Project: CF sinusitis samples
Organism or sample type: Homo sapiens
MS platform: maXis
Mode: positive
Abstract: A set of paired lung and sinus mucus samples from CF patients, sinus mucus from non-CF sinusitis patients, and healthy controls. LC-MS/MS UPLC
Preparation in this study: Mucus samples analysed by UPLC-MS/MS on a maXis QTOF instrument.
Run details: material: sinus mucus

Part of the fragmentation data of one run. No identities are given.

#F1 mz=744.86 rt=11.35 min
[
184.09(217)
200.95(800)
226.95(615)
265.97(843)
268.94(384)
270.98(652)
333.96(221)
336.93(999)
379.92(217)
381.33(199)
401.93(326)
404.79(235)
404.92(358)
415.20(224)
421.90(203)
431.92(239)
472.91(489)
543.79(221)
]

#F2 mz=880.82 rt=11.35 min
[
103.01(344)
158.96(289)
226.96(999)
280.13(284)
321.17(284)
432.99(344)
472.91(377)
537.92(333)
592.90(289)
605.91(306)
608.88(830)
673.89(579)
676.88(508)
678.90(399)
726.86(355)
732.76(431)
766.72(317)
880.72(393)
]

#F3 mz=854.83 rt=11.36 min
[
149.12(314)
158.97(559)
184.07(528)
189.14(324)
190.15(413)
226.95(999)
242.92(298)
362.94(340)
380.96(340)
404.93(403)
446.91(643)
514.89(319)
533.21(324)
586.22(314)
617.10(298)
648.34(324)
694.82(350)
768.24(387)
]

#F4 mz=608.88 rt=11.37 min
[
129.99(118)
135.00(247)
140.96(122)
158.97(122)
199.98(125)
200.95(999)
226.95(322)
231.07(127)
233.01(127)
265.97(233)
268.97(172)
270.28(129)
270.98(324)
298.92(116)
336.93(184)
336.96(138)
396.14(113)
608.81(120)
]

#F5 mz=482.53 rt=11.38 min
[
159.04(132)
162.94(120)
164.93(136)
168.07(111)
188.98(130)
200.95(106)
226.26(123)
254.29(349)
255.29(106)
258.28(243)
286.31(132)
298.92(120)
315.09(102)
360.97(111)
376.40(132)
421.26(192)
482.23(143)
482.53(999)
]

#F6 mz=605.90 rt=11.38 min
[
158.97(377)
200.95(999)
226.95(901)
265.97(418)
333.95(213)
336.93(876)
337.07(225)
337.94(221)
401.94(282)
404.92(782)
430.94(266)
528.90(258)
603.29(217)
603.38(258)
603.59(221)
604.33(209)
605.55(217)
605.92(246)
]

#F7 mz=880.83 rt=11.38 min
[
90.98(293)
158.97(432)
187.04(288)
217.11(537)
226.95(999)
294.95(288)
395.21(298)
401.96(249)
404.92(323)
537.92(303)
540.89(557)
608.88(482)
610.88(263)
619.52(259)
676.87(388)
744.86(418)
777.22(303)
857.84(283)
]

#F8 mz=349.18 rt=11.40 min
[
89.21(22)
129.99(163)
136.11(203)
146.97(163)
193.12(148)
210.09(156)
218.04(159)
222.01(134)
290.15(156)
323.23(185)
347.26(206)
349.19(999)
349.26(40)
349.51(83)
]

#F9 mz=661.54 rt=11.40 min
[
120.99(128)
158.97(135)
200.95(123)
227.96(116)
284.92(112)
301.23(121)
320.96(135)
325.08(125)
351.18(110)
362.93(135)
391.93(137)
422.90(139)
495.27(123)
502.89(130)
535.36(128)
538.58(132)
629.37(137)
661.54(999)
]

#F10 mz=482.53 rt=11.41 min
[
162.94(122)
179.07(130)
180.96(146)
210.94(138)
237.11(138)
254.29(403)
258.28(276)
263.16(125)
282.32(146)
283.31(125)
298.35(146)
298.91(151)
371.15(132)
377.22(143)
423.42(125)
464.52(180)
482.35(119)
482.53(999)
]

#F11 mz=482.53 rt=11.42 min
[
123.04(115)
140.96(109)
158.97(107)
162.94(107)
226.25(115)
230.25(115)
243.29(131)
254.15(109)
258.28(107)
278.06(113)
286.31(123)
338.37(119)
348.90(107)
413.28(115)
480.57(123)
482.33(107)
482.54(999)
482.64(115)
]

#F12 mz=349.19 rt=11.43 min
[
101.01(19)
113.10(187)
135.11(121)
142.81(19)
142.95(162)
347.17(174)
347.21(209)
347.25(202)
349.19(999)
]

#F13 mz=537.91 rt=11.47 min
[
129.99(632)
158.96(190)
175.04(230)
197.97(199)
200.95(999)
226.95(283)
230.92(199)
241.27(234)
260.10(212)
265.96(442)
269.30(203)
282.28(256)
284.30(225)
286.31(212)
307.16(208)
374.17(195)
482.53(208)
535.32(230)
]

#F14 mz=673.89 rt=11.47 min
[
150.13(160)
158.97(178)
165.16(173)
197.97(268)
200.95(999)
226.95(480)
265.96(367)
270.98(157)
319.20(152)
336.93(409)
337.93(191)
349.20(131)
362.93(249)
378.90(178)
430.91(210)
503.91(144)
530.87(139)
670.95(142)
]

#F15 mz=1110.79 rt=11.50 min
[
158.97(288)
177.04(228)
226.95(999)
242.92(260)
242.94(279)
265.96(237)
265.99(492)
362.92(321)
377.98(270)
430.93(432)
515.86(228)
566.89(274)
634.87(242)
702.87(483)
703.90(274)
770.85(316)
838.83(242)
1110.98(260)
]

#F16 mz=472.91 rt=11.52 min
[
129.99(391)
135.00(594)
172.12(468)
197.97(265)
200.96(999)
209.04(342)
217.12(363)
228.96(307)
249.17(259)
287.03(426)
305.22(238)
353.88(280)
357.16(307)
370.91(280)
456.36(265)
470.30(377)
471.34(643)
473.20(245)
]

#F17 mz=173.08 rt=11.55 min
[
91.05(424)
132.07(610)
144.08(513)
158.10(999)
160.11(990)
]

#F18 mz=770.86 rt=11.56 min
[
132.99(43)
158.96(118)
173.09(46)
184.07(48)
202.96(47)
226.95(999)
227.96(80)
228.94(42)
229.66(43)
294.94(180)
295.94(55)
362.93(552)
430.92(251)
498.91(77)
566.89(63)
590.80(50)
607.38(47)
666.80(47)
]

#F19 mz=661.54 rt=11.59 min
[
200.95(140)
226.95(494)
235.09(140)
255.95(178)
256.97(162)
265.96(184)
284.30(154)
299.91(140)
303.97(165)
321.24(165)
330.26(143)
336.93(154)
378.27(159)
436.89(140)
555.95(140)
628.39(165)
659.62(154)
661.54(999)
]

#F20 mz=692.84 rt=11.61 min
[
158.96(335)
200.95(405)
216.93(205)
221.15(196)
226.95(999)
228.96(190)
282.95(180)
284.92(187)
352.91(205)
354.90(414)
420.88(234)
421.20(174)
488.98(187)
557.40(180)
560.88(183)
580.27(183)
624.85(177)
692.53(240)
]

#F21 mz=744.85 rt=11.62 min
[
129.99(270)
151.12(279)
226.95(424)
295.94(234)
336.93(999)
362.92(362)
401.95(305)
404.93(331)
430.91(385)
469.92(230)
472.91(879)
474.94(345)
498.95(331)
508.58(274)
516.27(252)
540.93(447)
583.89(270)
664.77(252)
]

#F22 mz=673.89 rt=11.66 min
[
145.00(316)
150.13(324)
151.14(260)
158.97(360)
200.95(903)
226.96(999)
228.95(276)
262.96(264)
265.96(895)
268.94(232)
294.95(428)
335.17(244)
336.93(364)
355.94(232)
531.93(216)
592.83(240)
624.84(240)
672.39(228)
]

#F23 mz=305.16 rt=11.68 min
[
91.05(225)
91.07(421)
195.09(368)
212.24(376)
241.05(293)
275.15(353)
293.15(330)
303.18(233)
305.16(999)
]

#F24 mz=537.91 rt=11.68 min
[
129.99(699)
130.99(165)
158.96(640)
197.98(450)
198.98(157)
200.95(999)
221.98(168)
226.96(234)
265.96(263)
268.96(165)
279.06(168)
282.31(190)
296.29(216)
368.13(161)
398.87(289)
535.21(198)
535.80(187)
537.62(209)
]

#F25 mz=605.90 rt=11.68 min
[
129.99(161)
132.99(155)
150.13(150)
158.97(147)
181.05(175)
197.97(169)
200.95(999)
226.95(636)
227.97(180)
230.05(153)
265.97(430)
266.96(241)
268.94(286)
333.17(144)
336.93(266)
384.99(147)
488.86(166)
602.50(211)
]

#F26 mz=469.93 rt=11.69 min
[
129.99(972)
134.03(355)
135.00(288)
136.11(355)
137.08(315)
193.09(288)
196.98(288)
197.98(590)
200.13(241)
200.95(999)
215.09(329)
226.96(295)
274.18(248)
279.15(315)
310.92(329)
330.89(235)
370.88(329)
399.88(329)
]

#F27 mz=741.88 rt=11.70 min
[
158.97(422)
200.95(999)
226.95(899)
242.93(215)
265.96(745)
268.97(233)
270.98(294)
336.93(992)
352.91(190)
362.93(222)
381.30(279)
404.92(354)
430.91(311)
461.03(229)
465.22(200)
469.94(258)
472.91(322)
498.91(197)
]

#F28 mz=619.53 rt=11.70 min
[
135.00(151)
158.96(331)
197.98(127)
200.96(304)
211.10(151)
226.95(485)
230.93(189)
242.93(174)
298.92(168)
309.18(163)
341.31(145)
347.00(130)
426.86(171)
436.00(183)
472.90(183)
543.45(174)
617.61(189)
619.53(999)
]

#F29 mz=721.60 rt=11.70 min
[
151.97(126)
158.97(128)
189.08(144)
226.95(606)
228.95(126)
243.94(144)
294.93(157)
310.93(126)
326.86(136)
336.94(203)
362.93(131)
379.92(223)
380.96(131)
401.94(128)
465.21(195)
478.15(141)
499.94(136)
721.60(999)
]

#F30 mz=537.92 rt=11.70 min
[
119.09(171)
129.99(821)
158.97(570)
175.96(178)
197.97(189)
200.95(999)
216.92(167)
226.96(458)
254.29(185)
265.97(222)
269.04(174)
402.84(200)
422.87(160)
464.52(160)
509.25(167)
535.37(167)
536.32(240)
537.82(160)
]

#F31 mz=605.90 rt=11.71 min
[
129.99(110)
137.06(92)
158.96(353)
197.98(120)
200.95(999)
221.97(165)
226.95(251)
265.97(249)
294.94(92)
336.93(130)
366.89(116)
431.93(110)
435.91(106)
447.91(104)
463.33(106)
503.88(104)
557.84(102)
603.54(102)
]

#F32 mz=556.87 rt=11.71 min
[
140.96(228)
158.96(705)
201.95(270)
216.92(270)
218.92(402)
226.95(999)
255.28(228)
280.29(245)
282.98(249)
298.91(228)
336.93(361)
357.14(274)
357.18(232)
366.91(323)
434.89(236)
458.20(265)
537.73(232)
554.88(265)
]

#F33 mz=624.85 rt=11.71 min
[
123.04(230)
129.99(230)
158.97(634)
200.96(599)
216.92(439)
217.01(248)
218.92(539)
226.95(999)
226.98(243)
245.96(230)
265.10(239)
265.97(243)
286.88(239)
423.93(235)
502.88(282)
612.79(256)
621.53(356)
624.61(434)
]

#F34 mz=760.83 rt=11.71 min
[
129.99(439)
158.96(726)
184.08(462)
200.95(787)
216.92(447)
226.95(999)
227.95(643)
265.97(734)
336.93(575)
352.91(795)
354.90(462)
362.93(666)
379.92(545)
420.89(991)
422.89(575)
430.91(598)
476.90(431)
670.84(439)
]

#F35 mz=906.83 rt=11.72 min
[
150.13(137)
158.97(355)
226.95(712)
362.93(313)
427.16(107)
430.92(999)
431.92(185)
432.92(111)
498.91(422)
499.92(152)
566.90(281)
567.91(122)
619.54(118)
634.88(148)
662.84(118)
702.99(144)
834.59(137)
863.34(113)
]

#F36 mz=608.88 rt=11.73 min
[
129.99(200)
132.99(123)
133.99(142)
135.00(104)
158.96(129)
200.95(999)
201.96(129)
226.95(252)
243.94(108)
265.96(121)
266.96(100)
270.98(127)
307.07(117)
336.93(417)
337.93(110)
398.83(108)
606.28(121)
606.90(123)
]

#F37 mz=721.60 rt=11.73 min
[
90.98(192)
120.97(165)
158.96(527)
174.94(155)
176.06(161)
184.07(177)
212.12(168)
226.95(828)
242.92(268)
265.97(168)
313.04(180)
430.91(177)
472.90(219)
516.93(174)
577.84(158)
719.46(165)
721.50(271)
721.59(999)
]

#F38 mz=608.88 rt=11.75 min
[
135.00(160)
181.09(123)
200.95(999)
221.97(107)
226.95(259)
241.08(111)
265.96(181)
270.98(141)
298.93(141)
336.93(210)
337.11(114)
355.29(98)
434.49(114)
446.92(127)
448.77(105)
488.84(112)
523.22(136)
609.09(125)
]

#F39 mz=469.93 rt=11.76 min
[
116.05(469)
129.99(999)
130.03(276)
130.99(372)
136.08(289)
158.96(407)
197.98(510)
199.00(365)
199.98(269)
200.95(627)
226.95(441)
236.15(303)
265.96(372)
267.11(282)
311.29(303)
312.89(441)
427.21(282)
467.37(386)
]

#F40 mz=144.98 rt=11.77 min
[
73.60(24)
91.05(219)
103.95(540)
105.95(345)
106.43(63)
121.97(772)
122.15(82)
123.74(149)
123.97(999)
130.06(200)
131.06(215)
131.96(592)
132.01(145)
132.07(235)
133.96(419)
145.08(196)
]

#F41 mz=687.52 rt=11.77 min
[
123.05(83)
158.96(75)
226.95(218)
266.03(67)
300.91(61)
308.28(67)
336.93(64)
341.30(72)
351.18(66)
419.00(67)
435.92(71)
474.96(101)
619.53(999)
620.53(532)
621.53(100)
622.53(98)
623.56(69)
685.44(487)
]

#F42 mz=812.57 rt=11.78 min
[
120.08(65)
135.10(81)
150.13(999)
151.13(133)
158.96(61)
226.95(88)
236.94(59)
265.97(123)
270.98(158)
336.93(221)
362.93(65)
404.92(163)
406.95(88)
418.27(64)
472.90(119)
541.91(59)
649.16(59)
809.57(59)
]

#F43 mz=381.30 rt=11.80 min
[
107.97(999)
108.06(328)
128.96(398)
150.13(468)
292.16(554)
305.19(180)
381.24(390)
]

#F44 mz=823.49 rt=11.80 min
[
107.97(101)
158.97(320)
200.95(109)
226.95(999)
283.99(107)
296.95(128)
329.16(100)
447.88(98)
472.90(105)
474.96(109)
498.89(115)
619.53(184)
729.79(107)
732.36(149)
752.79(105)
758.90(105)
771.33(111)
823.10(105)
]

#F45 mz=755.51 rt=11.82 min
[
150.13(88)
158.96(229)
200.95(104)
226.95(231)
242.92(110)
275.09(98)
277.94(94)
304.98(91)
363.30(99)
430.92(115)
497.85(96)
508.85(111)
519.88(91)
619.54(999)
620.54(352)
621.55(131)
753.47(89)
753.53(101)
]

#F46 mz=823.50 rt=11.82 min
[
147.01(163)
158.97(682)
159.97(146)
200.96(148)
226.95(999)
229.11(137)
270.98(127)
351.18(118)
362.94(146)
401.93(122)
404.92(158)
464.91(158)
472.97(131)
485.95(125)
619.53(144)
620.54(222)
753.52(131)
823.66(141)
]

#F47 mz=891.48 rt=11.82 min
[
119.68(95)
128.96(98)
129.99(98)
158.96(270)
226.95(999)
294.94(185)
295.12(107)
295.94(111)
295.97(100)
324.98(96)
352.90(109)
404.92(104)
430.91(145)
447.92(115)
476.21(100)
517.22(102)
619.53(95)
620.54(96)
]

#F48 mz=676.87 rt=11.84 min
[
106.95(232)
200.95(930)
209.08(287)
226.95(999)
243.94(240)
252.06(227)
266.97(257)
270.98(249)
281.96(279)
336.93(656)
365.34(214)
405.91(236)
508.21(274)
556.86(232)
579.37(236)
582.86(244)
620.53(227)
676.79(232)
]

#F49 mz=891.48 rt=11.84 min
[
90.98(190)
158.96(225)
226.22(211)
226.95(999)
227.10(117)
228.95(162)
293.14(186)
294.94(199)
295.15(96)
345.93(98)
362.95(104)
412.87(176)
571.88(102)
621.54(115)
642.83(106)
670.31(106)
760.81(113)
797.82(104)
]

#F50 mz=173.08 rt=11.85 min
[
145.08(500)
156.08(421)
160.10(999)
]

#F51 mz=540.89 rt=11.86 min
[
129.99(198)
132.99(107)
135.01(96)
158.97(215)
166.91(88)
200.96(999)
226.25(113)
226.95(155)
227.07(88)
230.93(98)
239.97(117)
265.97(86)
268.95(94)
270.98(161)
271.09(105)
398.90(102)
471.37(117)
540.88(109)
]

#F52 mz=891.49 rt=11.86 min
[
158.97(148)
162.05(96)
218.92(81)
226.95(999)
233.11(83)
294.94(177)
294.98(90)
308.90(81)
336.93(89)
353.19(95)
449.48(96)
529.07(77)
551.61(81)
619.54(155)
620.53(80)
621.53(84)
740.55(78)
823.56(83)
]

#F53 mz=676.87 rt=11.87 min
[
129.99(307)
158.97(560)
174.94(303)
200.95(737)
226.95(728)
227.95(258)
265.96(524)
270.98(321)
294.95(244)
336.93(859)
362.92(398)
401.94(457)
404.92(999)
469.93(271)
472.91(307)
546.84(276)
564.94(244)
624.80(271)
]

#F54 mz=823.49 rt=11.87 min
[
134.10(200)
158.96(836)
226.95(999)
227.95(303)
228.97(180)
265.97(306)
335.24(170)
336.93(253)
362.94(220)
381.29(390)
396.88(186)
430.95(206)
498.90(176)
502.89(336)
620.67(203)
625.87(183)
756.55(310)
773.69(190)
]

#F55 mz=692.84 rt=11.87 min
[
158.96(292)
176.92(319)
178.02(282)
200.95(340)
216.92(600)
218.93(319)
226.95(999)
282.27(330)
284.91(287)
287.96(276)
335.25(276)
349.24(303)
366.92(308)
406.13(282)
420.88(276)
540.89(287)
620.54(377)
690.52(330)
]

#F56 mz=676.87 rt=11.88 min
[
151.13(237)
175.99(200)
200.95(445)
226.95(886)
265.96(489)
268.95(200)
270.98(314)
336.93(773)
352.90(204)
401.94(317)
404.91(999)
406.95(306)
430.92(277)
469.92(226)
472.91(656)
502.91(244)
582.88(292)
673.37(211)
]

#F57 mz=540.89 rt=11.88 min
[
116.05(219)
123.04(219)
129.99(295)
130.99(244)
134.02(204)
135.01(328)
150.13(357)
200.95(999)
201.96(204)
221.98(343)
226.96(262)
265.96(492)
266.97(211)
268.94(215)
270.97(383)
282.32(237)
336.93(230)
482.53(200)
]

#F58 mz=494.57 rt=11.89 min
[
149.10(111)
158.97(87)
161.06(122)
169.04(109)
174.97(87)
242.28(128)
255.28(120)
282.32(111)
291.91(98)
293.14(91)
295.16(98)
305.18(104)
352.37(168)
419.28(131)
439.27(100)
446.35(118)
494.32(100)
494.57(999)
]

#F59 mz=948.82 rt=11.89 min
[
106.95(167)
135.05(186)
158.96(291)
216.93(331)
226.95(999)
265.96(247)
294.94(170)
336.93(176)
404.92(210)
472.91(538)
473.92(275)
537.90(250)
540.89(312)
559.91(176)
598.86(263)
605.90(207)
606.91(269)
757.81(229)
]

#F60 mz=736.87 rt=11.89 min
[
158.96(999)
226.96(892)
242.92(369)
265.96(456)
294.95(309)
362.93(879)
375.91(375)
381.31(738)
395.90(436)
397.23(349)
423.89(329)
430.92(496)
465.21(342)
540.89(315)
566.90(429)
702.88(355)
703.85(335)
734.83(375)
]
